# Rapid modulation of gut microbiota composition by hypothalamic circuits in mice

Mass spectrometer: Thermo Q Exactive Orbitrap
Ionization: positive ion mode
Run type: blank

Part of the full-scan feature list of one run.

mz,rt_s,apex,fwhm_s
224.1281,399,4.9e4,13
351.8322,399,4.6e4,23
229.9180,399,3.6e4,19
143.1179,399,3.4e4,49
158.9483,399,2.9e4,142
185.9333,399,2.8e4,68
158.1175,399,2.6e4,74
162.1124,399,2.4e4,45
236.9388,399,2.2e4,78
155.1179,399,2.1e4,45
138.0550,399,2.1e4,45
365.8060,399,1.5e4,42
83.0396,403,3.7e5,13
157.1354,403,2.2e5,13
85.0671,403,1.3e5,165
131.5335,403,1.0e5,81
467.3012,403,6.1e4,13
355.8271,403,3.4e4,155
112.0393,403,2.6e4,23
189.0805,403,2.4e4,29
137.9873,403,2.2e4,58
305.8053,403,1.6e4,19
145.1085,406,2.2e5,16
230.2476,406,2.5e4,61
215.1254,406,2.5e4,201
125.9389,406,2.4e4,48
72.0445,406,2.2e4,29
176.9524,406,2.1e4,55
184.9330,409,4.3e5,181
83.0808,409,3.9e5,32
241.0017,409,2.2e5,155
130.1227,409,6.1e4,36
174.9569,409,4.9e4,84
188.9271,409,4.4e4,126
261.1306,409,4.3e4,65
171.9594,409,3.8e4,123
132.5313,409,3.8e4,65
191.8853,409,3.6e4,106
86.0963,412,3.4e5,16
156.1020,412,2.7e5,16
154.1226,412,1.3e5,23
136.1002,412,1.2e5,10
186.1488,412,8.3e4,13
243.0021,412,8.1e4,119
144.9878,412,7.2e4,36
109.5216,412,6.3e4,78
95.0636,412,5.5e4,39
217.9793,412,5.4e4,249
335.8763,412,4.6e4,100
313.9283,412,4.5e4,110
81.0489,412,4.0e4,52
229.9557,412,3.4e4,119
780.1364,412,3.2e4,29
169.9772,412,3.0e4,113
186.9338,412,2.4e4,42
222.9544,412,2.2e4,29
196.1262,412,2.1e4,71
189.1314,412,2.0e4,19
150.1279,412,1.8e4,45
61.0287,416,1.2e5,42
146.1175,416,1.2e5,13
83.0515,416,1.1e5,45
197.9800,416,2.9e4,135
244.1540,416,2.6e4,29
83.0477,419,4.0e4,36
254.1749,419,3.2e4,13
173.9598,419,2.4e4,129
83.0802,422,4.0e5,39
152.1070,422,1.6e5,26
83.0541,422,1.5e5,10
144.1019,422,8.1e4,16
246.1699,422,5.2e4,19
76.0394,422,5.1e4,94
224.9627,422,3.1e4,48
225.0149,422,2.9e4,100
155.1290,422,2.8e4,39
257.9337,422,2.3e4,16
67.0418,425,4.2e5,61
225.9595,425,2.5e5,210
188.1281,425,2.2e5,113
226.0119,425,1.0e5,226
110.5217,425,8.8e4,45
144.9875,425,6.4e4,68
240.9435,425,6.1e4,103
81.0251,425,5.8e4,87
199.9171,425,4.3e4,81
305.1564,425,2.8e4,97
127.0502,425,2.5e4,23
252.9782,425,2.2e4,71
117.1225,428,3.4e5,19
184.9856,428,2.6e5,210
83.0487,428,7.6e4,71
192.9445,428,6.5e4,97
144.9774,428,6.0e4,58
142.0974,428,4.1e4,19
205.8624,428,4.1e4,197
198.9784,428,4.0e4,94
183.0099,428,3.0e4,23
110.5189,428,2.8e4,110
136.0758,428,2.4e4,23
126.0913,428,2.3e4,68
196.1696,432,1.5e5,13
97.0760,432,8.7e4,110
112.0179,432,6.8e4,36
103.0865,432,5.7e4,23
183.9852,432,4.2e4,87
130.1088,435,4.3e5,97
199.9753,435,4.2e5,148
83.0810,435,4.0e5,26
210.1487,435,7.6e4,16
81.0643,435,6.4e4,61
265.1545,435,4.9e4,13
201.9909,435,4.0e4,84
171.9929,435,3.1e4,106
156.1747,435,2.3e4,84
250.9724,435,2.2e4,58
170.1285,435,2.0e4,42
162.0661,435,1.7e4,26
102.0549,438,3.0e5,139
117.1041,438,2.8e5,10
87.0915,438,2.3e5,13
66.0340,438,2.2e5,74
61.0287,438,2.0e5,113
186.1123,438,1.6e5,13
111.0202,438,1.1e5,113
89.5067,438,9.4e4,68
70.0652,438,9.3e4,32
299.9124,438,3.7e4,94
354.9312,438,2.7e4,61
61.0399,441,1.0e5,119
110.5217,441,9.1e4,36
83.0735,441,4.4e4,71
246.8887,441,3.7e4,103
222.0163,441,2.2e4,32
213.9485,441,1.6e4,29
103.9551,445,3.4e5,94
105.9534,445,1.7e5,204
232.9115,445,1.2e5,204
145.9792,445,9.7e4,103
79.0213,445,7.9e4,191
341.9233,445,5.4e4,181
158.1175,445,3.5e4,26
92.0021,445,3.3e4,29
130.1226,445,3.2e4,58
393.2088,445,3.1e4,23
226.9360,445,3.1e4,74
238.0037,445,2.3e4,35
150.1277,445,1.9e4,13
228.9196,445,1.8e4,26
200.9721,445,1.8e4,55
174.9533,448,1.9e5,184
136.0869,448,1.7e5,19
172.1524,448,4.0e4,68
212.9859,448,3.9e4,197
114.1277,448,3.0e4,42
141.9582,451,1.3e5,55
186.9809,451,1.1e5,200
174.1488,451,7.0e4,10
123.0996,451,6.1e4,36
165.9254,451,5.3e4,123
172.1694,451,3.4e4,23
142.0862,451,3.2e4,29
191.9620,451,2.4e4,48
144.9736,451,2.3e4,23
257.9335,451,2.0e4,29
121.0589,451,1.6e4,32
118.1226,454,1.6e5,13
82.0527,454,9.0e4,55
353.8292,454,5.1e4,123
182.9377,454,4.2e4,103
365.8057,458,2.3e4,45
101.1074,458,2.3e4,61
158.1539,461,3.0e5,13
172.1331,461,8.7e4,16
195.9934,461,3.9e4,97
437.2350,461,3.9e4,35
178.0610,461,2.9e4,68
251.1849,461,2.8e4,35
144.9355,461,2.4e4,48
167.9224,461,2.3e4,39
301.2044,461,2.2e4,58
267.9622,461,2.2e4,55
157.1336,461,2.1e4,22
222.9543,461,2.0e4,39
86.0963,464,3.6e5,16
138.0913,464,9.0e4,110
141.1022,464,5.8e4,142
106.0862,464,2.6e4,22
183.9360,464,2.2e4,23
159.1240,467,1.2e5,132
211.9874,467,5.2e4,145
202.1073,467,4.0e4,58
298.8285,467,3.2e4,51
149.0710,467,2.9e4,68
137.9872,467,2.7e4,55
220.8884,467,2.5e4,48
180.1017,467,2.5e4,32
144.9905,467,2.5e4,26
377.7824,467,1.9e4,48
186.9340,467,1.7e4,29
105.1103,467,1.6e4,32
231.9525,467,1.6e4,22
176.9526,467,1.3e4,22
371.3266,470,1.9e5,10
113.0707,470,8.3e4,71
96.0574,470,6.4e4,93
196.1333,470,5.5e4,16
251.9098,470,3.2e4,48
209.1382,470,2.3e4,55
227.1754,470,1.3e4,19
328.9150,474,7.9e4,100
124.0586,474,6.2e4,119
111.0917,474,5.8e4,149
112.0757,474,5.5e4,116
97.9683,474,2.1e4,45
241.0270,474,1.9e4,19
343.8508,474,1.8e4,42
168.0766,474,1.7e4,35
222.1487,474,1.7e4,35
263.8205,474,1.6e4,26
236.9385,474,1.4e4,22
83.0405,477,2.8e5,16
320.8837,477,4.2e4,42
128.0706,477,2.2e4,58
142.0499,477,2.1e4,39
156.0767,477,2.1e4,48
224.0115,480,3.0e5,158
230.9148,480,2.1e5,171
139.0866,480,7.8e4,136
209.9459,480,6.7e4,113
310.8545,480,6.7e4,81
137.0710,480,4.6e4,90
215.9840,480,4.3e4,19
203.8621,480,3.4e4,77
244.8885,480,2.8e4,32
287.8882,480,2.1e4,90
234.9563,480,2.0e4,32
184.9895,480,1.4e4,16
245.1332,483,2.0e5,16
173.1284,483,1.4e5,16
318.8862,483,1.3e5,87
308.8575,483,1.1e5,90
124.0870,483,1.1e5,77
247.8467,483,6.0e4,55
186.1124,483,5.6e4,19
341.8525,483,4.3e4,35
123.9715,483,3.1e4,58
356.7874,483,3.0e4,55
224.9880,483,2.8e4,58
305.8053,483,2.8e4,51
196.0167,483,2.4e4,29
248.8857,483,2.4e4,58
224.1854,483,2.3e4,84
201.0732,483,2.1e4,32
195.0055,483,1.8e4,19
425.2865,483,1.5e4,19
527.8482,486,2.6e4,19
155.9738,486,2.4e4,61
162.1124,486,2.2e4,48
360.7827,486,2.1e4,45
300.8257,486,1.8e4,29
249.8437,490,4.8e4,64
104.0369,490,2.3e4,23
71.0128,490,1.6e4,48
104.0705,493,2.0e5,26
138.9953,493,1.8e5,177
141.9581,493,1.6e5,71
131.1057,493,1.6e5,10
131.0925,493,1.2e5,45
72.0809,493,1.1e5,19
109.0223,493,6.9e4,145
180.0218,493,6.2e4,149
95.0635,493,5.9e4,29
131.9293,493,4.3e4,175
170.9609,493,4.3e4,126
77.0912,493,4.0e4,10
83.0730,493,4.0e4,16
201.8650,493,3.9e4,23
198.0042,493,2.7e4,19
72.0445,493,2.4e4,68
133.1053,496,1.0e5,87
509.8119,496,6.2e4,29
129.1004,499,4.1e5,13
198.0953,499,3.3e5,10
81.0422,499,1.7e5,23
172.1334,499,1.4e5,13
120.0806,499,8.1e4,13
157.0971,499,7.9e4,100
98.0712,499,7.9e4,29
99.0917,499,5.9e4,55
165.1022,499,5.7e4,64
65.0262,499,1.9e4,26
166.0863,503,2.8e5,13
317.0643,503,2.1e5,13
101.0709,503,1.9e5,68
220.0771,503,1.7e5,13
174.1127,503,1.3e5,13
106.0862,503,9.7e4,23
130.1115,503,9.4e4,13
85.0740,503,9.0e4,10
110.5218,503,7.7e4,68
130.5332,503,7.3e4,39
92.0706,503,6.6e4,16
98.5120,503,6.2e4,19
134.0712,503,5.8e4,64
62.0603,503,5.7e4,23
110.0713,503,3.8e4,71
132.5311,503,3.6e4,16
132.0766,503,2.2e4,32
76.0757,506,2.3e5,13
441.1152,506,1.9e5,13
127.0866,506,1.2e5,110
105.9534,506,9.9e4,32
89.0708,506,6.0e4,116
334.0544,506,4.9e4,13
152.0817,506,4.1e4,64
180.0766,506,3.7e4,45
135.0791,506,3.2e4,184
173.0783,509,2.0e5,26
111.0553,509,1.4e5,123
141.0658,509,8.8e4,26
142.0974,509,4.1e4,49
106.0394,509,3.1e4,84
81.0427,512,1.5e5,32
129.0658,512,6.9e4,39
97.0760,512,6.4e4,71
85.0396,512,5.9e4,116
91.1068,515,3.2e5,10
159.1125,515,2.8e5,13
180.1454,515,2.6e5,10
239.0435,515,2.2e5,10
128.0819,515,1.6e5,77
113.0709,515,1.5e5,42
302.0519,515,1.4e5,10
137.1188,515,1.3e5,13
78.0347,515,1.1e5,10
140.0816,515,1.0e5,39
282.0702,515,1.0e5,10
126.0661,515,8.9e4,81
154.9901,515,7.8e4,29
276.2269,515,7.7e4,16
121.0588,515,4.8e4,13
167.0925,515,4.1e4,35
170.0924,515,4.1e4,19
89.0791,515,4.0e4,26
327.2008,515,2.6e4,36
136.0618,519,2.4e5,32
66.0340,519,2.2e5,84
180.9896,519,2.1e5,26
130.0973,519,1.4e5,16
117.0658,519,1.1e5,81
134.1178,519,8.9e4,23
155.0815,519,7.0e4,45
141.9833,519,6.1e4,81
89.0346,519,5.9e4,45
139.0916,519,5.8e4,19
134.0811,519,5.3e4,52
113.0457,519,5.3e4,45
153.0658,519,4.0e4,119
141.1105,519,3.5e4,32
115.0502,519,3.0e4,155
183.9846,519,2.7e4,32
74.0601,522,3.5e5,29
75.0553,522,1.5e5,74
125.0710,522,1.1e5,84
347.0443,522,5.7e4,23
215.1252,522,3.0e4,87
207.1590,522,2.9e4,32
95.0852,522,2.7e4,258
194.1175,525,2.3e5,342
126.0775,525,1.4e5,13
139.1087,525,1.1e5,19
268.0458,525,8.2e4,26
96.0573,525,7.5e4,33
89.5065,525,6.4e4,29
269.0377,525,5.7e4,23
123.9714,525,5.5e4,23
138.0772,525,4.9e4,20
389.1083,525,4.9e4,23
269.0443,525,4.4e4,26
125.0821,525,4.4e4,16
157.1083,525,1.6e4,20
139.1295,528,4.2e5,19
161.1009,528,3.0e5,13
299.2123,528,2.3e5,23
294.0199,528,1.9e5,23
69.0448,528,1.8e5,126
140.1228,528,1.7e5,13
369.1248,528,1.3e5,23
151.0965,528,1.1e5,32
229.0144,528,1.1e5,23
183.0830,528,1.1e5,13
250.9964,528,1.1e5,23
141.0658,528,1.1e5,26
82.0526,528,1.0e5,36
102.0662,528,9.6e4,45
411.0898,528,9.0e4,13
91.1131,528,7.9e4,23
159.0762,528,7.7e4,26
145.0971,528,7.1e4,39
